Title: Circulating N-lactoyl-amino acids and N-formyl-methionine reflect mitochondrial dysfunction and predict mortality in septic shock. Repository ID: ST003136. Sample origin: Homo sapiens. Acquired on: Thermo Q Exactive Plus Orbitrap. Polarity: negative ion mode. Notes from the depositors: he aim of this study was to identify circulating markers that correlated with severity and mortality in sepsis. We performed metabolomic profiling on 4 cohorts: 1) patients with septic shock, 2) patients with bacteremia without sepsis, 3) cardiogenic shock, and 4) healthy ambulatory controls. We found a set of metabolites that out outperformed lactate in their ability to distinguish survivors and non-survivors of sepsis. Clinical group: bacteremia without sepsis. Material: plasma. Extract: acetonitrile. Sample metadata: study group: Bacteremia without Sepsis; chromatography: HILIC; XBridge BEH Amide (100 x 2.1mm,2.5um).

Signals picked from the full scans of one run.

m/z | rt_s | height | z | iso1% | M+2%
80.012 | 178 | 2.3e4 | - | - | -
195.906 | 178 | 2.0e4 | - | - | -
317.066 | 180 | 6.5e4 | - | - | -
84.029 | 180 | 4.5e4 | - | - | -
341.110 | 180 | 4.0e4 | - | - | -
152.047 | 180 | 3.1e4 | - | - | -
143.024 | 180 | 3.0e4 | - | - | -
190.965 | 180 | 2.3e4 | - | - | -
304.940 | 180 | 2.2e4 | - | - | -
319.063 | 180 | 2.2e4 | - | - | -
251.015 | 180 | 2.0e4 | - | - | -
552.292 | 180 | 2.0e4 | - | - | -
146.966 | 181 | 2.2e5 | - | - | -
147.066 | 181 | 1.3e5 | - | - | -
284.089 | 181 | 1.2e5 | - | - | -
101.981 | 181 | 6.6e4 | - | - | -
122.025 | 181 | 3.7e4 | - | - | -
263.054 | 181 | 2.9e4 | - | - | -
277.986 | 181 | 2.8e4 | - | - | -
156.955 | 181 | 2.1e4 | - | - | -
294.904 | 181 | 2.1e4 | - | - | -
120.057 | 182 | 3.8e4 | - | - | -
352.946 | 182 | 2.6e4 | - | - | -
82.041 | 182 | 2.2e4 | - | - | -
81.991 | 182 | 2.0e4 | - | - | -
126.976 | 182 | 2.0e4 | - | - | -
180.926 | 184 | 5.8e4 | - | - | -
254.961 | 184 | 2.6e4 | - | - | -
224.934 | 184 | 2.6e4 | - | - | -
177.040 | 185 | 5.3e5 | 1 | 6 | -
124.002 | 185 | 2.6e5 | - | - | -
222.937 | 185 | 7.6e4 | - | - | -
240.036 | 185 | 5.7e4 | - | - | -
123.056 | 185 | 4.2e4 | - | - | -
262.929 | 185 | 4.0e4 | - | - | -
143.991 | 185 | 3.7e4 | - | - | -
182.923 | 185 | 3.0e4 | - | - | -
198.966 | 185 | 2.3e4 | - | - | -
166.994 | 185 | 2.2e4 | - | - | -
326.909 | 185 | 2.0e4 | - | - | -
